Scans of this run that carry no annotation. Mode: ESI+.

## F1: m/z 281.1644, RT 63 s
idx|M/Z|Height
1|281.1628|33.6
2|263.2437|3.5
3|245.2253|3.6
4|207.0934|19.5
5|206.0868|6.9
6|205.0832|4.1
7|151.0277|100.0
8|150.0265|63.6
9|149.0232|51.8
10|57.0723|3.5

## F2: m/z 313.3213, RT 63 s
idx|M/Z|Height
1|313.3220|100.0
2|239.0682|2.6
3|205.0849|19.9
4|172.1686|14.9
5|149.0228|72.4
6|142.1577|9.0
7|121.0286|1.7
8|91.0549|59.2

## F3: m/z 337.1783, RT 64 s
idx|M/Z|Height
1|337.1772|14.8
2|319.2376|3.6
3|279.0963|7.7
4|254.1484|3.4
5|216.9458|2.8
6|133.0625|3.1
7|59.0624|100.0

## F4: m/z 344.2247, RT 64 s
idx|M/Z|Height
1|344.2258|23.6
2|327.0764|100.0
3|327.0058|14.2
4|255.2312|7.1
5|250.9982|9.3
6|215.0250|6.5
7|198.9816|6.0
8|174.9869|4.6
9|152.0580|4.2
10|98.9830|6.0

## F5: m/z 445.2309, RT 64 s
idx|M/Z|Height
1|445.2301|100.0
2|428.3100|9.3
3|400.2448|4.0
4|333.0971|11.9
5|316.1816|4.7
6|315.0891|3.5
7|265.1353|3.0
8|220.9738|14.2
9|202.9600|6.7
10|59.0617|6.7

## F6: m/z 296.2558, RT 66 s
idx|M/Z|Height
1|296.2559|6.8
2|279.1592|26.6
3|205.0850|16.0
4|149.0229|100.0
5|121.0295|2.6
6|57.0715|2.3

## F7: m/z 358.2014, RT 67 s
idx|M/Z|Height
1|358.2045|46.4
2|341.0959|100.0
3|323.1850|6.8
4|313.1508|8.8
5|256.9626|57.9
6|229.0426|5.6
7|205.0829|5.4
8|152.0646|6.8
9|98.9773|7.1
10|59.0647|6.8

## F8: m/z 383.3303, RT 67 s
idx|M/Z|Height
1|383.3306|100.0
2|365.3299|2.4
3|322.9843|2.4
4|301.1414|21.9
5|265.1602|1.1
6|249.1118|1.8
7|217.1977|1.5
8|135.1178|1.2
9|133.0689|1.6
10|81.0695|1.4

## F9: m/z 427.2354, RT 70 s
idx|M/Z|Height
1|427.2342|100.0
2|385.1702|4.3
3|367.1969|2.1
4|367.1360|2.8
5|366.9643|4.2
6|315.1780|8.4
7|262.9951|2.4
8|165.0821|2.8
9|119.0848|3.2
10|59.0627|12.8

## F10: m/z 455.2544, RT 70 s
idx|M/Z|Height
1|455.2517|100.0
2|438.3522|1.5
3|420.2974|1.4
4|402.3415|2.1
5|402.3008|1.1
6|395.2180|1.0
7|395.1844|1.0
8|384.3283|1.0
9|351.1845|1.1
10|59.0629|37.8

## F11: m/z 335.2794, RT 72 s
idx|M/Z|Height
1|335.2769|100.0
2|317.2860|4.9
3|293.2360|3.5
4|256.9664|10.4
5|253.1513|6.6
6|214.9543|4.0
7|195.1243|22.1
8|177.1083|10.0
9|149.0259|10.2
10|89.0633|4.4

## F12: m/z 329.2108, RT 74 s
idx|M/Z|Height
1|329.2079|100.0
2|293.2200|1.4
3|268.2623|19.9
4|252.9986|2.7
5|251.0013|1.4
6|250.9884|2.2
7|176.9911|3.0
8|174.9906|6.5
9|98.9840|7.5
10|95.0880|1.1

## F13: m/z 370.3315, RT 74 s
idx|M/Z|Height
1|353.2312|14.3
2|352.3236|100.0
3|335.2916|60.7
4|334.3182|19.6
5|317.2784|13.2
6|214.1787|20.4
7|161.1322|18.6
8|109.1001|9.3
9|88.1159|8.5
10|55.0552|8.5

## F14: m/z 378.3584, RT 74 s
idx|M/Z|Height
1|378.3546|91.1
2|361.2984|24.0
3|343.2272|10.7
4|337.2017|11.2
5|259.1510|10.2
6|257.9647|15.2
7|185.0729|17.2
8|184.0762|11.4
9|100.1119|29.8
10|88.1131|100.0

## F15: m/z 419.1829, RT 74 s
idx|M/Z|Height
1|419.1837|100.0
2|402.2975|1.5
3|402.2678|2.5
4|401.2932|1.5
5|383.3243|2.9
6|378.1277|3.8
7|361.2046|1.9
8|184.0716|2.3
9|149.0219|1.8
10|59.0640|1.7

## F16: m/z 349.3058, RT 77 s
idx|M/Z|Height
1|349.3059|100.0
2|332.3119|3.0
3|332.2887|3.0
4|331.9595|3.0
5|331.2655|3.0
6|314.9271|6.8
7|314.2718|2.9
8|266.1815|15.5
9|71.0632|6.0
10|59.0623|35.3

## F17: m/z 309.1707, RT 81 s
idx|M/Z|Height
1|292.2808|15.2
2|292.2560|100.0
3|292.1288|10.1
4|291.2297|10.1
5|291.1643|30.3
6|249.1174|11.7
7|152.1025|35.5
8|151.0964|42.3
9|133.0647|35.6
10|89.0602|16.5

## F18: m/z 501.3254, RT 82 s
idx|M/Z|Height
1|501.3238|100.0
2|458.2358|1.1
3|419.3256|0.9
4|380.2625|19.6
5|126.0425|0.8
6|126.0327|1.1
7|122.0713|19.0
8|59.0622|5.8

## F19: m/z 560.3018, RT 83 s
idx|M/Z|Height
1|560.2980|100.0
2|543.3935|11.7
3|543.2821|5.2
4|525.3906|6.4
5|525.3582|2.6
6|500.1718|6.2
7|440.1729|3.5
8|337.2806|3.1
9|165.0955|2.9
10|59.0621|32.6

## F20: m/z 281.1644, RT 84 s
idx|M/Z|Height
1|281.1669|30.4
2|235.1808|2.3
3|207.0920|15.0
4|206.0895|7.0
5|205.0943|2.4
6|205.0776|2.7
7|151.0273|100.0
8|150.0256|73.9
9|149.0235|44.7
10|121.0270|4.4

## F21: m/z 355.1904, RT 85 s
idx|M/Z|Height
1|337.2741|13.8
2|273.1905|10.7
3|221.1156|100.0
4|205.0871|10.8
5|151.0739|10.6
6|149.0223|14.8
7|133.0650|41.7
8|119.0832|11.4
9|102.0920|9.8
10|71.0513|10.7

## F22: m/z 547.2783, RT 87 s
idx|M/Z|Height
1|530.3777|55.1
2|529.3550|13.2
3|502.2511|6.9
4|404.2351|6.4
5|403.2343|5.6
6|292.2314|8.1
7|185.0754|22.9
8|184.0721|100.0
9|119.0849|12.7
10|59.0621|6.1

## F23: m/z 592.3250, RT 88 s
idx|M/Z|Height
1|592.3312|100.0
2|575.4037|13.7
3|547.2701|17.0
4|533.2818|4.6
5|533.2504|3.3
6|413.1951|3.6
7|279.1205|3.9
8|277.0986|2.1
9|133.0836|2.2
10|119.0867|6.3

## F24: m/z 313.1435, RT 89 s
idx|M/Z|Height
1|313.1473|60.4
2|296.2214|13.6
3|296.1904|8.0
4|295.2837|10.0
5|268.2503|3.8
6|239.0759|5.4
7|205.0843|41.9
8|149.0226|100.0
9|91.0539|95.2
10|59.0657|3.7

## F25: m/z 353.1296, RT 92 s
idx|M/Z|Height
1|353.1313|100.0
2|336.2796|3.0
3|312.1996|3.3
4|295.1824|2.1
5|293.1738|2.1
6|292.9859|4.9
7|166.0916|3.2
8|127.0826|6.0
9|74.0986|2.3
10|59.0630|2.1

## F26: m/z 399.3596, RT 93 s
idx|M/Z|Height
1|399.3543|41.0
2|382.2721|5.5
3|382.2510|4.4
4|381.2984|5.0
5|363.2869|4.0
6|317.1108|15.9
7|296.2962|100.0
8|250.0878|8.2
9|136.0596|4.4
10|59.0640|3.9

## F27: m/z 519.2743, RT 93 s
idx|M/Z|Height
1|502.2477|100.0
2|460.2543|33.4
3|459.2493|4.9
4|446.1863|7.7
5|334.0582|2.2
6|314.2857|3.8
7|253.0666|2.8
8|104.1077|2.9

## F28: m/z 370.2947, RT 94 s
idx|M/Z|Height
1|370.2961|100.0
2|353.2654|24.7
3|352.3216|17.1
4|335.2946|9.1
5|227.1277|88.1
6|203.1010|9.3
7|165.0903|20.5
8|157.0996|56.3
9|142.0776|23.4
10|121.0642|18.0

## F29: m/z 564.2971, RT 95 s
idx|M/Z|Height
1|564.2973|97.9
2|547.3548|3.7
3|547.3253|6.5
4|547.2998|13.6
5|547.2656|100.0
6|413.2168|4.9
7|413.1934|25.6
8|279.1234|20.6
9|133.0628|7.1
10|119.0849|35.6

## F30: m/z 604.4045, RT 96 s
idx|M/Z|Height
1|587.4149|16.7
2|546.3549|100.0
3|544.3634|6.1
4|544.3274|7.5
5|528.3420|4.7
6|455.3383|7.9
7|441.3213|58.4
8|313.2708|10.7
9|185.0799|6.7
10|184.0749|26.9

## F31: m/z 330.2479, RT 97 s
idx|M/Z|Height
1|330.2459|100.0
2|313.2807|4.2
3|313.2215|10.5
4|313.1432|73.7
5|284.2449|4.6
6|263.2331|5.2
7|226.2488|5.2
8|205.0835|39.0
9|149.0229|84.2
10|91.0554|55.8

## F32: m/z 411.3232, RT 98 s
idx|M/Z|Height
1|411.3267|91.4
2|375.2954|7.1
3|353.2126|20.5
4|352.2151|6.7
5|351.2278|31.5
6|351.2073|34.6
7|351.1443|6.8
8|329.1894|8.8
9|293.1790|100.0
10|59.0630|26.5

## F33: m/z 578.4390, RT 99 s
idx|M/Z|Height
1|578.4323|15.9
2|543.3359|6.9
3|518.3165|5.8
4|437.3301|6.4
5|302.1439|10.6
6|301.1356|12.4
7|300.2896|65.0
8|300.2011|14.5
9|299.1950|16.2
10|282.2801|100.0

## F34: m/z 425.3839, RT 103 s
idx|M/Z|Height
1|408.3391|77.0
2|408.2813|100.0
3|367.1982|12.1
4|280.1600|10.5
5|240.1513|69.2
6|239.1483|82.5
7|150.0260|39.7
8|149.0223|79.5
9|133.0853|23.8
10|89.0602|16.6

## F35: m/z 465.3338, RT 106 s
idx|M/Z|Height
1|465.3292|100.0
2|405.2054|1.4
3|405.1694|2.3
4|349.2207|1.5
5|331.1443|1.8
6|237.1651|1.1
7|235.1489|4.0
8|222.1485|1.1
9|220.1179|1.2
10|59.0625|25.1

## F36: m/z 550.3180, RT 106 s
idx|M/Z|Height
1|533.2872|100.0
2|532.4435|9.7
3|413.1985|9.7
4|297.1372|11.6
5|279.1271|11.0
6|237.1621|16.6
7|235.1457|7.3
8|184.0726|62.2
9|175.0578|6.8
10|119.0854|25.7

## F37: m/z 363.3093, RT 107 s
idx|M/Z|Height
1|346.2813|18.7
2|346.2340|18.7
3|328.2551|18.2
4|310.2386|22.2
5|303.1480|35.1
6|281.1760|79.9
7|251.0522|57.8
8|195.1210|100.0
9|89.0586|22.6
10|59.0652|23.2

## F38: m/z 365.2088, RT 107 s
idx|M/Z|Height
1|365.2038|100.0
2|347.3090|6.4
3|347.2591|5.1
4|320.2877|7.3
5|291.1622|4.7
6|179.0963|3.7
7|149.0243|3.3
8|87.0927|1.9
9|86.0729|2.5
10|59.0622|12.1

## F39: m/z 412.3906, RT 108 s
idx|M/Z|Height
1|412.3922|100.0
2|395.2893|8.6
3|354.3331|8.1
4|354.2143|8.1
5|352.2191|40.5
6|294.1902|16.7
7|293.1793|42.4
8|209.1577|6.2
9|116.1098|8.1
10|59.0625|30.2

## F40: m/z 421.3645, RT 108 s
idx|M/Z|Height
1|421.3692|100.0
2|361.2124|33.9
3|361.1552|35.6
4|338.2222|3.3
5|338.1993|13.1
6|314.0097|19.0
7|256.9935|5.7
8|256.9675|8.6
9|231.0101|27.1
10|59.0632|41.8

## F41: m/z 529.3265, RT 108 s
idx|M/Z|Height
1|408.2933|100.0
2|126.0373|4.3
3|122.0708|86.7

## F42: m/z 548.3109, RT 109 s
idx|M/Z|Height
1|548.3165|100.0
2|530.3691|2.4
3|530.3472|2.2
4|489.2556|7.2
5|489.2322|12.5
6|488.2130|4.5
7|184.0739|85.7
8|162.9506|4.7
9|124.9981|3.3
10|86.0972|2.8

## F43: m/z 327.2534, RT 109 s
idx|M/Z|Height
1|327.2491|100.0
2|310.1686|39.7
3|309.3033|37.5
4|251.0443|43.6
5|251.0043|52.8
6|217.1956|35.9
7|215.0276|66.2
8|174.9961|45.3
9|153.0730|28.6
10|98.9848|73.0

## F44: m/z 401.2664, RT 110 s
idx|M/Z|Height
1|401.2670|100.0
2|383.2857|7.7
3|343.1926|6.8
4|341.0884|5.7
5|298.2744|3.2
6|298.2538|4.0
7|296.9627|3.0
8|281.1776|18.4
9|267.1604|6.9
10|240.2722|2.7

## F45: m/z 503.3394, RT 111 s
idx|M/Z|Height
1|503.3326|100.0
2|460.2487|15.1
3|459.2512|2.0
4|444.2553|1.9
5|442.2418|3.6
6|406.3613|2.8
7|382.2764|18.4
8|340.2906|1.7
9|122.0709|15.1
10|59.0628|0.9

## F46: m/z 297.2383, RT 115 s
idx|M/Z|Height
1|297.2400|41.1
2|280.1613|29.7
3|279.2826|2.3
4|279.2357|2.7
5|206.0897|24.6
6|205.0856|11.6
7|150.0259|87.5
8|149.0225|100.0
9|122.0298|3.3
10|121.0275|3.0

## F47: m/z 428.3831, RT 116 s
idx|M/Z|Height
1|428.3795|100.0
2|411.3174|11.3
3|411.2690|6.1
4|309.2711|6.7
5|302.1475|6.2
6|294.1739|6.6
7|293.1779|6.1
8|271.1539|12.1
9|102.1260|6.2
10|59.0624|25.7

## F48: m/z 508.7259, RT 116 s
idx|M/Z|Height
1|491.2903|36.5
2|449.1701|34.9
3|367.2947|31.6
4|367.2779|100.0
5|367.2521|21.1
6|230.2481|33.3
7|102.1272|77.7
8|59.0651|8.4
9|59.0575|8.4

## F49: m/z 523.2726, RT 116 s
idx|M/Z|Height
1|523.2751|100.0
2|521.7169|3.6
3|505.3715|3.0
4|505.3452|9.2
5|463.1708|5.2
6|419.2028|5.4
7|359.1898|2.5
8|185.0765|8.7
9|184.0740|20.4
10|59.0622|9.9

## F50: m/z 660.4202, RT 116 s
idx|M/Z|Height
1|660.4199|100.0
2|643.4810|2.9
3|625.4382|2.2
4|625.4072|2.6
5|601.3351|2.1
6|519.3691|4.7
7|461.2831|6.3
8|460.2868|4.4
9|184.0715|10.9
10|177.1122|2.2

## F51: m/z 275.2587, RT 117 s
idx|M/Z|Height
1|258.1329|28.6
2|257.2561|35.7
3|256.9656|100.0
4|240.1014|20.7
5|234.1224|40.9
6|216.1297|52.4
7|177.0978|23.7
8|154.9795|41.6
9|131.0836|20.4
10|88.1081|27.2

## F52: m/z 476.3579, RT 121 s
idx|M/Z|Height
1|476.3593|33.0
2|459.3127|4.3
3|459.2739|10.0
4|441.3810|3.1
5|441.3215|100.0
6|416.1707|3.9
7|313.2715|23.0
8|203.0910|4.6
9|185.0828|3.1
10|129.0544|2.8

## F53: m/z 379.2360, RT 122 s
idx|M/Z|Height
1|379.2388|37.7
2|362.2296|3.3
3|362.2049|5.4
4|320.1981|6.3
5|319.1957|100.0
6|250.0856|78.0
7|232.0758|54.7
8|204.0785|7.6
9|105.0368|3.2
10|100.1157|3.1

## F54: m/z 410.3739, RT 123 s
idx|M/Z|Height
1|410.3759|100.0
2|369.2181|3.1
3|357.2963|1.6
4|351.2528|2.0
5|350.2653|0.9
6|309.1946|4.9
7|307.1792|0.9
8|181.0906|0.9
9|150.0281|0.8
10|59.0622|25.0

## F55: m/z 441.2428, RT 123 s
idx|M/Z|Height
1|441.2376|100.0
2|423.3494|7.5
3|396.3424|2.0
4|383.3287|4.4
5|381.2381|9.0
6|321.2063|2.5
7|315.1800|1.8
8|240.1537|3.1
9|88.1104|1.8
10|59.0625|1.7

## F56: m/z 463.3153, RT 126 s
idx|M/Z|Height
1|463.3153|100.0
2|430.0970|7.7
3|403.2108|12.3
4|359.1904|7.2
5|355.0733|11.9
6|342.0113|6.8
7|281.0531|21.1
8|223.0627|14.0
9|207.0329|13.2
10|59.0630|11.7

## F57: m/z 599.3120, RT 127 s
idx|M/Z|Height
1|599.3118|100.0
2|539.3151|2.2
3|539.1970|2.8
4|531.2745|44.6
5|470.2221|3.8
6|397.2029|4.3
7|263.1290|4.8
8|133.0640|2.1
9|119.0852|8.0
10|69.0466|5.7

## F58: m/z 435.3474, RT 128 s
idx|M/Z|Height
1|417.3397|82.1
2|400.3137|10.3
3|399.3280|100.0
4|381.3206|35.1
5|375.2426|14.4
6|375.2182|16.0
7|371.3289|27.7
8|353.3202|32.6
9|352.2020|13.9
10|59.0633|13.9

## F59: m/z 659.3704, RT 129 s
idx|M/Z|Height
1|659.3737|100.0
2|642.4617|1.6
3|641.4312|1.0
4|599.0866|1.0
5|553.2769|1.7
6|531.2783|1.4
7|129.1397|2.8
8|129.1017|49.0
9|128.1209|2.0
10|87.0561|10.6

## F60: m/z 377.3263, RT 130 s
idx|M/Z|Height
1|377.3222|56.2
2|321.0334|10.7
3|321.0180|15.0
4|317.0187|13.8
5|295.1909|13.1
6|256.9609|100.0
7|217.0549|13.7
8|195.1223|56.3
9|133.0838|15.5
10|89.0600|11.8

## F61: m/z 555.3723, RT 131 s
idx|M/Z|Height
1|555.3738|100.0
2|538.2822|0.7
3|497.2866|1.2
4|454.1804|0.9
5|434.3135|27.4
6|301.1527|0.8
7|301.1388|2.3
8|126.0373|2.0
9|122.0710|21.8
10|81.0470|0.7

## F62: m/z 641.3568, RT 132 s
idx|M/Z|Height
1|641.3638|100.0
2|581.3436|2.5
3|581.2507|2.5
4|531.2826|4.1
5|363.2281|5.0
6|301.1469|2.7
7|293.1228|1.8
8|271.1267|1.7
9|111.0918|47.1
10|59.0640|2.2

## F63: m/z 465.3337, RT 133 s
idx|M/Z|Height
1|465.3311|100.0
2|405.2606|1.7
3|405.2257|2.8
4|345.2062|10.7
5|304.2335|2.2
6|303.2325|2.0
7|301.2070|1.8
8|301.1519|1.6
9|88.1134|3.2
10|59.0626|20.2

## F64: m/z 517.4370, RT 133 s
idx|M/Z|Height
1|517.4385|100.0
2|499.3450|2.3
3|482.3789|4.1
4|457.3305|4.6
5|457.2694|2.6
6|457.1740|4.0
7|457.1079|2.5
8|396.2905|3.3
9|122.0702|5.4
10|59.0624|18.7

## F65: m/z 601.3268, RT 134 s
idx|M/Z|Height
1|601.3319|100.0
2|583.2797|2.5
3|566.4070|1.8
4|541.2716|2.1
5|541.2162|1.5
6|541.2003|1.6
7|481.2109|1.4
8|416.2618|2.2
9|345.2098|18.0
10|71.0615|13.6

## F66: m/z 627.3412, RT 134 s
idx|M/Z|Height
1|610.3690|43.7
2|610.2874|30.8
3|567.1850|43.4
4|565.4232|44.6
5|371.2406|21.1
6|302.1560|21.7
7|301.1440|36.1
8|220.1765|50.2
9|219.1716|27.3
10|97.0756|100.0

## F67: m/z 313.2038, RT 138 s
idx|M/Z|Height
1|313.2020|4.4
2|295.1961|100.0
3|281.2454|2.3
4|239.0640|7.5
5|205.0833|39.5
6|149.0221|98.8
7|121.0292|5.7
8|91.0540|68.7
9|65.0373|2.2

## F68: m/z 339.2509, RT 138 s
idx|M/Z|Height
1|339.2482|100.0
2|304.1653|1.4
3|283.1716|3.3
4|279.2075|4.9
5|256.9609|2.2
6|219.0134|2.9
7|158.9965|3.9
8|127.0849|2.1
9|114.9607|1.5
10|59.0617|2.3

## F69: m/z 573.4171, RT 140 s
idx|M/Z|Height
1|573.4098|100.0
2|555.3826|13.8
3|555.3647|3.8
4|514.3087|14.2
5|513.2392|4.8
6|513.1976|6.0
7|453.2357|3.4
8|453.1800|45.2
9|317.1920|7.6
10|261.0387|7.7

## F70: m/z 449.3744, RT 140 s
idx|M/Z|Height
1|449.3726|100.0
2|414.2961|7.1
3|391.3649|8.0
4|389.2463|9.4
5|389.1904|7.5
6|367.2007|4.9
7|346.3133|12.8
8|329.2346|35.5
9|324.3209|5.1
10|59.0638|15.6

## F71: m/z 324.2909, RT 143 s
idx|M/Z|Height
1|324.2874|100.0
2|307.2617|6.4
3|289.2524|2.5
4|289.1819|3.0
5|282.1754|2.5
6|279.1588|22.7
7|271.2398|2.3
8|214.2177|5.3
9|205.0839|6.8
10|149.0225|26.7

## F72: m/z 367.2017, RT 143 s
idx|M/Z|Height
1|367.2039|100.0
2|322.3093|11.0
3|301.1322|2.6
4|280.1632|1.5
5|224.1252|1.8
6|205.0918|2.5
7|149.0257|4.6
8|89.1146|17.4
9|88.1128|58.4
10|88.0742|2.5

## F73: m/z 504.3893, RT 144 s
idx|M/Z|Height
1|504.3867|30.2
2|487.3675|3.7
3|469.3509|46.1
4|461.2653|100.0
5|443.2515|26.6
6|381.3079|9.7
7|341.3061|15.1
8|313.2770|8.3
9|231.1224|7.2
10|213.1118|5.3

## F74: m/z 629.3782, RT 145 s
idx|M/Z|Height
1|629.3750|64.5
2|612.5070|5.5
3|612.4791|11.4
4|547.3439|3.9
5|416.2522|10.7
6|351.2271|100.0
7|347.2150|5.9
8|346.2128|7.0
9|345.2145|7.1
10|301.1383|6.9

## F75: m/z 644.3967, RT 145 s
idx|M/Z|Height
1|644.3921|100.0
2|627.4741|2.9
3|609.4553|2.0
4|546.3687|1.9
5|503.3725|47.2
6|459.2828|5.8
7|393.3077|3.0
8|366.3083|1.8
9|339.2886|8.6
10|165.0900|2.0

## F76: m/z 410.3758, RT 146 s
idx|M/Z|Height
1|410.3718|100.0
2|393.3964|6.2
3|375.2840|8.6
4|369.1572|5.8
5|350.3298|5.0
6|328.2329|23.2
7|327.2152|13.2
8|322.3119|10.6
9|132.1381|15.9
10|59.0627|16.3

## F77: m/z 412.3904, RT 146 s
idx|M/Z|Height
1|412.3914|100.0
2|395.3565|4.4
3|394.3662|11.8
4|376.3193|51.0
5|371.1611|11.6
6|354.2891|3.7
7|354.1975|3.8
8|352.2336|22.6
9|227.1248|3.8
10|59.0624|19.6

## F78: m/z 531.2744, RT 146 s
idx|M/Z|Height
1|531.2720|100.0
2|472.3073|13.8
3|411.1779|6.4
4|410.3046|4.1
5|397.2039|4.1
6|307.1102|3.7
7|263.1252|5.8
8|133.0636|5.4
9|122.0728|3.8
10|119.0851|28.5

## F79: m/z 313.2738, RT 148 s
idx|M/Z|Height
1|296.1907|4.6
2|295.3023|2.5
3|295.1965|5.2
4|205.0860|29.9
5|193.0918|5.2
6|149.0227|100.0
7|121.0261|3.0
8|91.0548|52.7
9|81.0711|3.7
10|65.0403|3.0

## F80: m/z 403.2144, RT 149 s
idx|M/Z|Height
1|403.2107|48.4
2|362.2344|8.5
3|343.2025|22.4
4|321.2107|100.0

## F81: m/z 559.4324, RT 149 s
idx|M/Z|Height
1|559.4310|100.0
2|541.3311|3.6
3|521.2928|8.2
4|477.3028|1.1
5|471.2981|4.5
6|460.2303|3.3
7|457.1349|1.1
8|321.2098|1.8
9|281.1260|1.3
10|59.0627|13.6

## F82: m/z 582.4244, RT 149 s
idx|M/Z|Height
1|582.4165|9.4
2|546.3393|4.0
3|524.3735|36.4
4|522.2289|2.1
5|521.2731|2.8
6|506.3535|2.6
7|300.2882|100.0
8|184.0736|2.9

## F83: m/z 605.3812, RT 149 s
idx|M/Z|Height
1|605.3804|63.7
2|603.4150|4.5
3|587.4926|7.2
4|547.3797|7.8
5|545.3295|22.4
6|327.2291|72.1
7|323.2146|69.3
8|322.2126|100.0
9|321.2102|52.9
10|301.1449|42.9

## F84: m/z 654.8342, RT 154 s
idx|M/Z|Height
1|654.8320|2.0
2|638.3107|51.8
3|637.3060|100.0
4|582.2481|15.7
5|581.2433|54.9
6|526.1841|3.8
7|525.1810|16.2
8|469.1180|3.3
9|393.0864|5.3
10|337.0224|5.3

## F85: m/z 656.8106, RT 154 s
idx|M/Z|Height
1|656.8092|37.7
2|654.3343|16.8
3|640.3184|12.3
4|639.3141|100.0
5|637.3078|94.5
6|583.2502|35.4
7|582.2468|9.3
8|581.2448|30.4
9|527.1859|8.2
10|525.1818|8.0

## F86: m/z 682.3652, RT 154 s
idx|M/Z|Height
1|682.3653|100.0
2|680.1840|0.7
3|637.3026|22.0
4|581.2416|10.1
5|525.1796|1.9

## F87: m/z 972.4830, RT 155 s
idx|M/Z|Height
1|972.4826|26.4
2|655.3334|3.3
3|654.3328|36.7
4|638.3118|11.5
5|637.3057|100.0
6|581.2437|16.8
7|525.1798|2.4

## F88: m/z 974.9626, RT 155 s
idx|M/Z|Height
1|974.9628|63.2
2|966.4502|3.9
3|660.2874|7.5
4|659.2888|72.2
5|655.3364|2.5
6|654.3340|20.2
7|639.3141|3.6
8|638.3101|14.7
9|637.3060|100.0
10|581.2425|13.2

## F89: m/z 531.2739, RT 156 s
idx|M/Z|Height
1|531.2750|100.0
2|411.1799|5.9
3|410.3110|3.6
4|397.1998|7.5
5|307.1198|3.6
6|263.1255|6.2
7|235.1499|2.9
8|133.0641|7.0
9|122.0719|3.2
10|119.0856|36.2

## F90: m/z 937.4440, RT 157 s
idx|M/Z|Height
1|937.4425|96.1
2|659.2905|100.0
3|301.1425|39.0

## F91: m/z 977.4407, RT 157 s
idx|M/Z|Height
1|977.4380|75.9
2|660.2922|10.0
3|659.2871|100.0
4|639.3127|2.4

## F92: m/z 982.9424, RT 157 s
idx|M/Z|Height
1|982.9496|42.7
2|676.2609|5.1
3|675.2587|100.0
4|654.3430|9.7
5|654.3201|5.0
6|652.4942|3.9
7|651.4960|4.8
8|638.3163|8.3
9|637.3049|75.5
10|581.2498|6.8

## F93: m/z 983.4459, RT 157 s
idx|M/Z|Height
1|983.4574|86.4
2|923.6078|6.9
3|676.2662|59.3
4|675.2628|96.5
5|655.3329|13.9
6|654.3327|24.7
7|638.3090|53.5
8|637.3082|100.0
9|582.2520|6.5
10|581.2481|14.7

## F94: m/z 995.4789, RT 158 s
idx|M/Z|Height
1|995.4752|67.5
2|696.3651|10.5
3|695.3596|70.5
4|660.3028|9.4
5|659.2908|100.0
6|655.3212|3.4
7|638.3066|4.8
8|637.2951|3.7
9|358.3037|5.0
10|358.1875|3.3

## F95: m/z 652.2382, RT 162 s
idx|M/Z|Height
1|637.3049|7.2
2|635.4043|4.4
3|635.2911|100.0
4|581.2441|7.4
5|579.2335|3.6
6|511.4048|3.4
7|296.1807|2.5
8|279.1613|3.5
9|184.0680|2.6
10|149.0271|3.2

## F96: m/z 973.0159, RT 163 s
idx|M/Z|Height
1|655.3345|18.5
2|654.3333|30.2
3|639.3124|3.2
4|638.3093|54.3
5|637.3079|100.0
6|582.2460|6.2
7|581.2426|15.8

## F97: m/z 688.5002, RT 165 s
idx|M/Z|Height
1|688.4946|100.0
2|671.4828|11.0
3|653.4639|22.7
4|547.4080|2.0
5|483.3679|14.9
6|415.2336|9.8
7|397.2230|11.7
8|227.1272|5.9
9|184.0722|4.0
10|171.1002|1.6

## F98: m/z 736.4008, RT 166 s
idx|M/Z|Height
1|719.4808|2.6
2|719.4456|3.5
3|718.4750|3.2
4|677.5033|2.9
5|380.2855|94.6
6|379.2832|100.0
7|100.1116|10.4

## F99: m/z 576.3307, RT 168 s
idx|M/Z|Height
1|576.3356|70.8
2|531.2755|100.0
3|397.2073|12.7
4|281.1634|3.8
5|280.1645|5.4
6|263.1234|6.9
7|235.1507|4.6
8|205.0869|4.0
9|184.0714|6.6
10|119.0854|25.7

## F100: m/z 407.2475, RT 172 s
idx|M/Z|Height
1|390.3047|3.5
2|348.2320|7.2
3|347.2270|100.0
4|129.1028|3.5

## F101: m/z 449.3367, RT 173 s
idx|M/Z|Height
1|449.3355|100.0
2|432.3328|5.0
3|408.2892|2.4
4|389.2480|3.6
5|348.2581|3.4
6|348.2296|28.1
7|242.1847|1.9
8|184.1942|1.6
9|120.0761|2.6
10|59.0626|32.6

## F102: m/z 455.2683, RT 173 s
idx|M/Z|Height
1|455.2681|82.1
2|414.2758|4.9
3|395.2487|25.2
4|339.2289|2.2
5|335.2260|5.9
6|321.2112|100.0

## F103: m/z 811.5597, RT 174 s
idx|M/Z|Height
1|811.5617|100.0
2|794.5278|2.3
3|793.4647|2.2
4|751.5406|9.7
5|677.5105|2.6
6|659.4989|9.6
7|455.2691|60.1
8|455.2054|2.5
9|395.2448|17.3
10|321.2101|23.5

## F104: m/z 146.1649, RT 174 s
idx|M/Z|Height
1|146.1658|99.6
2|129.1381|19.7
3|112.1131|42.0
4|104.9935|3.8
5|100.1118|2.2
6|86.0990|2.7
7|84.0805|28.1
8|75.0923|3.2
9|72.0821|100.0
10|58.0684|9.5

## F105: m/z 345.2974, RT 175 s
idx|M/Z|Height
1|329.0057|25.3
2|328.2046|25.3
3|328.0857|100.0
4|328.0686|23.2
5|327.2879|75.0
6|304.1402|12.8
7|285.1680|55.8
8|268.1986|14.4
9|262.9843|41.4
10|98.9815|15.8

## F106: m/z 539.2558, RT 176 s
idx|M/Z|Height
1|539.2551|100.0
2|483.1979|11.6
3|479.2440|8.5
4|477.2624|7.4
5|261.1131|4.3
6|253.1192|4.8
7|231.0861|5.6
8|175.0129|6.8
9|159.0807|23.6
10|131.0839|4.5

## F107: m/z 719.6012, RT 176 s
idx|M/Z|Height
1|719.6087|25.2
2|363.3087|100.0
3|363.0877|2.2
4|362.3127|3.5

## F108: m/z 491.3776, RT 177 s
idx|M/Z|Height
1|491.3772|100.0
2|482.8553|35.2
3|474.3126|30.8
4|431.2216|15.3
5|362.2202|10.9
6|321.2114|22.8
7|221.1344|9.8
8|133.0872|12.3
9|89.0608|6.1
10|59.0646|6.2

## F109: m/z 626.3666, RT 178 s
idx|M/Z|Height
1|626.3588|100.0
2|609.4784|1.6
3|608.4460|2.5
4|566.2625|3.4
5|566.2323|1.9
6|279.1595|2.3
7|184.0773|2.7
8|184.0673|1.5
9|104.1084|3.3
10|88.1121|12.4

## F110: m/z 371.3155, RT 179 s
idx|M/Z|Height
1|371.3123|100.0
2|355.0612|56.8
3|353.3080|78.7
4|326.3400|21.7
5|129.0524|64.8
6|111.0422|33.4
7|101.0602|28.9
8|88.1098|26.0
9|83.0515|30.9
10|59.0614|93.0

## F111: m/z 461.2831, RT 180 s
idx|M/Z|Height
1|461.2855|93.9
2|426.3481|8.1
3|426.3277|8.1
4|401.2681|12.8
5|401.2515|7.8
6|379.2979|27.1
7|379.2779|100.0
8|301.1407|11.3
9|104.9908|6.7
10|59.0635|14.8

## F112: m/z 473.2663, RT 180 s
idx|M/Z|Height
1|473.2661|100.0
2|455.3448|2.2
3|438.3467|3.0
4|432.2114|2.5
5|415.2767|1.8
6|413.2808|4.2
7|413.2448|4.9
8|88.1122|77.2
9|88.0754|2.8
10|59.0628|13.9

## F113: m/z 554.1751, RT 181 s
idx|M/Z|Height
1|554.1776|28.0
2|537.4389|15.2
3|537.1666|5.6
4|537.1461|8.8
5|371.1006|100.0
6|355.0702|69.6
7|281.0521|22.5
8|267.0007|19.0
9|223.0620|21.3
10|207.0308|9.4

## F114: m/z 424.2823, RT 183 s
idx|M/Z|Height
1|424.2844|100.0
2|422.2706|10.0
3|407.3447|9.3
4|383.2477|8.3
5|323.2279|5.9
6|323.2193|3.7
7|266.1558|8.8
8|239.1472|6.2
9|237.1496|28.0
10|222.1252|5.1

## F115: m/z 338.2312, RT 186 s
idx|M/Z|Height
1|321.1986|2.9
2|303.2354|2.9
3|296.1958|7.5
4|296.1602|3.4
5|279.1593|5.0
6|149.0225|6.6
7|84.0831|3.2
8|60.0827|25.4
9|60.0648|17.2
10|59.0626|100.0

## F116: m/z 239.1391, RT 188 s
idx|M/Z|Height
1|239.1418|100.0
2|197.0967|25.3
3|170.0813|11.1
4|163.0748|24.6
5|155.0524|14.9
6|155.0458|10.1
7|128.0392|7.2
8|127.0558|17.0
9|105.0345|12.3
10|59.0573|7.6

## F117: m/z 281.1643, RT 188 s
idx|M/Z|Height
1|281.1653|30.1
2|239.1571|3.5
3|207.0914|20.7
4|206.0911|9.8
5|205.0841|3.9
6|151.0287|100.0
7|150.0259|91.6
8|149.0231|65.3
9|122.0310|3.8
10|121.0284|4.2

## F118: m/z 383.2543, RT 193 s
idx|M/Z|Height
1|383.2538|82.3
2|365.3138|3.7
3|341.2329|2.2
4|324.2268|4.3
5|323.2243|100.0
6|301.1417|12.9
7|291.2722|3.5
8|273.2529|3.5

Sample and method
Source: Homo sapiens
Sample: medium: delipidated serum DMEM; dose: 200 µM oleate for 24 h; material: HuH-7_Lok liver cell line cells; strain: HuH-7_Lok; treatment: BSA-oleate; genotype: non-targeting shRNA control
Study: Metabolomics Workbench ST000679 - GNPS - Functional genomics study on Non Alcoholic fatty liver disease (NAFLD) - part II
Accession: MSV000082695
